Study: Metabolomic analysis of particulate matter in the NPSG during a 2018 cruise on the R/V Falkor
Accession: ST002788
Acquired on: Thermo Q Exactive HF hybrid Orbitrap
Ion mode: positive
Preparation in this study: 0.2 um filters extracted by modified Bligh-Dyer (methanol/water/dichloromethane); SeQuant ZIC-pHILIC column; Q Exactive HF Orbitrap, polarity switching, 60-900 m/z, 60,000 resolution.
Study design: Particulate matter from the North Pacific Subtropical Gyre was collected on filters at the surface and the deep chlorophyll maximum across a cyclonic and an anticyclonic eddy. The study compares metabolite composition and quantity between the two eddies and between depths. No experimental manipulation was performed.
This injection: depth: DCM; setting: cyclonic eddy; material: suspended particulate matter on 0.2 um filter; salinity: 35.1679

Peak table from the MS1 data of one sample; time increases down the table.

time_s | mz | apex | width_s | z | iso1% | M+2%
493 | 135.130 | 7.6e4 | 9 | - | - | -
494 | 114.055 | 8.7e4 | 18 | - | - | -
494 | 62.019 | 8.5e4 | 14 | - | - | -
494 | 183.113 | 4.3e4 | 14 | - | - | -
496 | 160.133 | 2.1e5 | 16 | - | - | -
496 | 94.546 | 1.9e5 | 80 | - | - | -
496 | 157.170 | 1.7e5 | 35 | - | - | -
496 | 753.023 | 1.1e5 | 42 | - | - | -
496 | 763.008 | 9.6e4 | 34 | - | - | -
496 | 147.047 | 5.3e4 | 12 | - | - | -
496 | 207.138 | 5.3e4 | 18 | - | - | -
496 | 87.056 | 5.0e4 | 7 | - | - | -
496 | 130.050 | 4.6e4 | 6 | - | - | -
496 | 135.163 | 4.1e4 | 6 | - | - | -
497 | 193.090 | 2.8e5 | 10 | - | - | -
497 | 194.085 | 1.1e5 | 83 | - | - | -
497 | 158.118 | 7.5e4 | 38 | - | - | -
497 | 184.097 | 5.0e4 | 8 | - | - | -
497 | 222.991 | 4.8e4 | 22 | - | - | -
497 | 191.074 | 4.5e4 | 8 | - | - | -
497 | 198.040 | 4.3e4 | 28 | - | - | -
498 | 757.017 | 3.0e5 | 41 | - | - | -
498 | 759.014 | 2.9e5 | 39 | - | - | -
498 | 383.997 | 7.1e4 | 37 | - | - | -
498 | 87.045 | 6.3e4 | 42 | - | - | -
498 | 153.102 | 6.0e4 | 17 | - | - | -
498 | 300.181 | 5.1e4 | 7 | - | - | -
499 | 755.020 | 2.7e5 | 40 | - | - | -
499 | 761.011 | 2.0e5 | 37 | - | - | -
499 | 182.060 | 8.9e4 | 12 | - | - | -
499 | 97.040 | 5.9e4 | 10 | - | - | -
499 | 273.133 | 5.6e4 | 16 | - | - | -
499 | 130.063 | 5.5e4 | 8 | - | - | -
499 | 138.103 | 5.1e4 | 8 | - | - | -
499 | 290.269 | 4.8e4 | 24 | - | - | -
499 | 385.994 | 3.8e4 | 8 | - | - | -
501 | 100.040 | 1.3e5 | 16 | - | - | -
501 | 127.050 | 6.4e4 | 36 | - | - | -
501 | 126.091 | 4.1e4 | 11 | - | - | -
502 | 231.123 | 4.7e4 | 11 | - | - | -
502 | 105.045 | 4.5e4 | 7 | - | - | -
502 | 185.128 | 4.1e4 | 6 | - | - | -
503 | 137.052 | 1.5e5 | 10 | - | - | -
503 | 242.223 | 1.2e5 | 19 | - | - | -
503 | 240.123 | 4.4e4 | 28 | - | - | -
503 | 140.070 | 4.3e4 | 13 | - | - | -
503 | 73.077 | 4.1e4 | 5 | - | - | -
504 | 268.154 | 6.0e4 | 33 | - | - | -
504 | 418.243 | 4.2e4 | 16 | - | - | -
504 | 192.138 | 3.8e4 | 7 | - | - | -
505 | 185.154 | 4.5e4 | 16 | - | - | -
508 | 352.196 | 3.5e4 | 7 | - | - | -
509 | 187.108 | 6.2e4 | 23 | - | - | -
509 | 391.284 | 4.2e4 | 22 | - | - | -
510 | 294.885 | 4.3e4 | 11 | - | - | -
511 | 88.113 | 2.5e5 | 23 | - | - | -
511 | 143.154 | 7.9e4 | 40 | - | - | -
511 | 113.071 | 4.4e4 | 7 | - | - | -
512 | 575.033 | 5.0e4 | 18 | - | - | -
512 | 251.128 | 4.9e4 | 18 | - | - | -
512 | 96.045 | 4.3e4 | 16 | - | - | -
513 | 80.948 | 1.7e5 | 6 | - | - | -
513 | 714.028 | 1.0e5 | 19 | - | - | -
513 | 382.000 | 7.3e4 | 43 | - | - | -
513 | 85.077 | 4.8e4 | 8 | - | - | -
513 | 297.170 | 4.7e4 | 22 | - | - | -
513 | 181.999 | 4.2e4 | 29 | - | - | -
513 | 182.970 | 5.2e4 | 8 | - | - | -
514 | 151.042 | 6.5e4 | 17 | - | - | -
514 | 105.044 | 4.1e4 | 12 | - | - | -
515 | 226.144 | 5.2e4 | 29 | - | - | -
516 | 255.107 | 4.5e4 | 15 | - | - | -
516 | 165.058 | 4.1e4 | 12 | - | - | -
516 | 82.053 | 4.0e4 | 13 | - | - | -
516 | 724.013 | 3.8e4 | 5 | - | - | -
516 | 736.040 | 3.8e4 | 10 | - | - | -
517 | 735.041 | 4.2e4 | 10 | - | - | -
518 | 202.108 | 4.0e4 | 6 | - | - | -
518 | 734.043 | 3.7e4 | 11 | - | - | -
519 | 576.032 | 5.7e4 | 19 | - | - | -
521 | 94.546 | 2.1e5 | 37 | - | - | -
521 | 301.165 | 4.3e4 | 17 | - | - | -
522 | 134.081 | 2.2e5 | 19 | - | - | -
522 | 195.076 | 7.9e4 | 16 | - | - | -
522 | 272.134 | 7.6e4 | 21 | - | - | -
523 | 97.040 | 5.1e4 | 19 | - | - | -
523 | 148.097 | 3.9e4 | 6 | - | - | -
524 | 122.071 | 4.1e4 | 8 | - | - | -
524 | 268.154 | 4.1e4 | 8 | - | - | -
525 | 145.061 | 7.2e4 | 19 | - | - | -
525 | 141.067 | 4.4e4 | 20 | - | - | -
525 | 84.081 | 4.2e4 | 22 | - | - | -
525 | 186.971 | 4.1e4 | 8 | - | - | -
525 | 164.107 | 4.0e4 | 20 | - | - | -
526 | 101.108 | 2.5e5 | 13 | - | - | -
526 | 189.123 | 4.4e4 | 10 | - | - | -
526 | 101.079 | 4.1e4 | 5 | - | - | -
526 | 105.045 | 4.0e4 | 11 | - | - | -
526 | 760.025 | 3.8e4 | 6 | - | - | -
527 | 294.885 | 4.0e4 | 6 | - | - | -
527 | 163.112 | 4.0e4 | 7 | - | - | -
527 | 350.181 | 3.9e4 | 5 | - | - | -
528 | 149.063 | 7.0e4 | 21 | - | - | -
528 | 266.160 | 4.4e4 | 15 | - | - | -
529 | 90.061 | 3.5e4 | 7 | - | - | -
530 | 290.269 | 4.7e4 | 12 | - | - | -
530 | 367.497 | 4.2e4 | 15 | - | - | -
531 | 147.100 | 2.0e5 | 22 | - | - | -
531 | 183.996 | 4.2e4 | 17 | - | - | -
532 | 295.927 | 4.3e4 | 6 | - | - | -
532 | 336.165 | 3.8e4 | 5 | - | - | -
534 | 177.127 | 4.0e4 | 8 | - | - | -
535 | 94.546 | 2.1e5 | 19 | - | - | -
536 | 90.055 | 1.4e5 | 20 | - | - | -
536 | 314.544 | 8.0e4 | 46 | - | - | -
536 | 217.107 | 4.4e4 | 34 | - | - | -
538 | 366.499 | 4.1e4 | 12 | - | - | -
539 | 234.041 | 7.4e4 | 59 | - | - | -
539 | 250.907 | 4.3e4 | 15 | - | - | -
539 | 445.554 | 3.9e4 | 6 | - | - | -
539 | 97.040 | 3.6e4 | 16 | - | - | -
540 | 345.003 | 2.9e5 | 4 | - | - | -
540 | 343.006 | 2.8e5 | 4 | - | - | -
540 | 85.077 | 2.4e5 | 6 | - | - | -
540 | 341.008 | 2.0e5 | 6 | - | - | -
540 | 73.077 | 2.0e5 | 7 | - | - | -
540 | 129.066 | 1.7e5 | 5 | - | - | -
540 | 347.000 | 1.4e5 | 6 | - | - | -
540 | 105.044 | 1.1e5 | 8 | - | - | -
540 | 144.113 | 7.6e4 | 17 | - | - | -
540 | 294.885 | 7.6e4 | 7 | - | - | -
540 | 247.166 | 6.7e4 | 46 | - | - | -
540 | 95.050 | 5.1e4 | 6 | - | - | -
540 | 275.956 | 3.9e4 | 18 | - | - | -
540 | 368.496 | 3.9e4 | 11 | - | - | -
541 | 189.123 | 4.2e4 | 11 | - | - | -
542 | 500.054 | 1.2e5 | 35 | - | - | -
542 | 558.051 | 1.2e5 | 37 | - | - | -
542 | 228.196 | 4.6e4 | 8 | - | - | -
542 | 288.933 | 4.5e4 | 17 | - | - | -
542 | 227.336 | 4.4e4 | 26 | - | - | -
543 | 75.094 | 4.6e4 | 5 | - | - | -
544 | 555.556 | 9.9e4 | 28 | - | - | -
544 | 548.066 | 7.0e4 | 48 | - | - | -
544 | 286.045 | 4.0e4 | 6 | - | - | -
544 | 105.044 | 3.4e4 | 10 | - | - | -
545 | 763.020 | 5.8e4 | 14 | - | - | -
545 | 156.032 | 5.4e4 | 31 | - | - | -
545 | 160.108 | 4.7e4 | 5 | - | - | -
545 | 105.070 | 4.3e4 | 6 | - | - | -
545 | 356.279 | 3.7e4 | 18 | - | - | -
546 | 666.054 | 7.2e4 | 50 | - | - | -
546 | 194.070 | 4.6e4 | 22 | - | - | -
546 | 346.038 | 4.0e4 | 26 | - | - | -
546 | 295.928 | 3.5e4 | 8 | - | - | -
546 | 192.123 | 3.1e5 | 15 | - | - | -
547 | 313.545 | 1.9e5 | 33 | - | - | -
547 | 473.554 | 1.4e5 | 33 | - | - | -
547 | 185.034 | 4.4e4 | 8 | - | - | -
547 | 269.138 | 3.7e4 | 9 | - | - | -
548 | 365.550 | 2.9e5 | 35 | - | - | -
548 | 421.549 | 1.8e5 | 38 | - | - | -
548 | 195.069 | 7.6e4 | 26 | - | - | -
548 | 105.091 | 6.9e4 | 67 | - | - | -
548 | 580.558 | 6.7e4 | 21 | - | - | -
548 | 876.569 | 5.7e4 | 15 | - | - | -
548 | 368.546 | 5.3e4 | 40 | - | - | -
548 | 246.170 | 4.6e4 | 10 | - | - | -
548 | 605.562 | 4.5e4 | 28 | - | - | -
548 | 391.284 | 4.0e4 | 16 | - | - | -
549 | 71.038 | 1.8e5 | 49 | - | - | -
549 | 115.123 | 1.7e5 | 11 | - | - | -
549 | 717.560 | 4.8e4 | 13 | - | - | -
549 | 419.052 | 4.0e4 | 16 | - | - | -
550 | 341.045 | 2.2e5 | 46 | - | - | -
550 | 610.055 | 1.2e5 | 26 | - | - | -
550 | 446.552 | 4.2e4 | 8 | - | - | -
550 | 178.040 | 3.9e4 | 10 | - | - | -
551 | 337.051 | 2.6e5 | 45 | - | - | -
551 | 312.547 | 2.5e5 | 40 | - | - | -
551 | 557.053 | 2.2e5 | 35 | - | - | -
551 | 289.041 | 2.2e5 | 42 | - | - | -
551 | 552.559 | 1.9e5 | 35 | - | - | -
551 | 553.558 | 1.8e5 | 38 | - | - | -
551 | 664.058 | 1.8e5 | 41 | - | - | -
551 | 175.108 | 1.4e5 | 12 | - | - | -
551 | 715.565 | 1.4e5 | 25 | - | - | -
551 | 88.064 | 1.3e5 | 68 | - | - | -
551 | 873.573 | 7.9e4 | 35 | - | - | -
551 | 872.575 | 7.0e4 | 37 | - | - | -
551 | 73.035 | 6.8e4 | 41 | - | - | -
551 | 524.560 | 5.6e4 | 26 | - | - | -
551 | 343.042 | 5.3e4 | 41 | - | - | -
551 | 192.102 | 4.9e4 | 17 | - | - | -
551 | 469.560 | 4.1e4 | 10 | - | - | -
551 | 180.038 | 4.0e4 | 15 | - | - | -
551 | 115.557 | 3.7e4 | 11 | - | - | -
552 | 417.555 | 3.2e5 | 36 | - | - | -
552 | 420.550 | 2.8e5 | 35 | - | - | -
552 | 551.561 | 1.6e5 | 33 | - | - | -
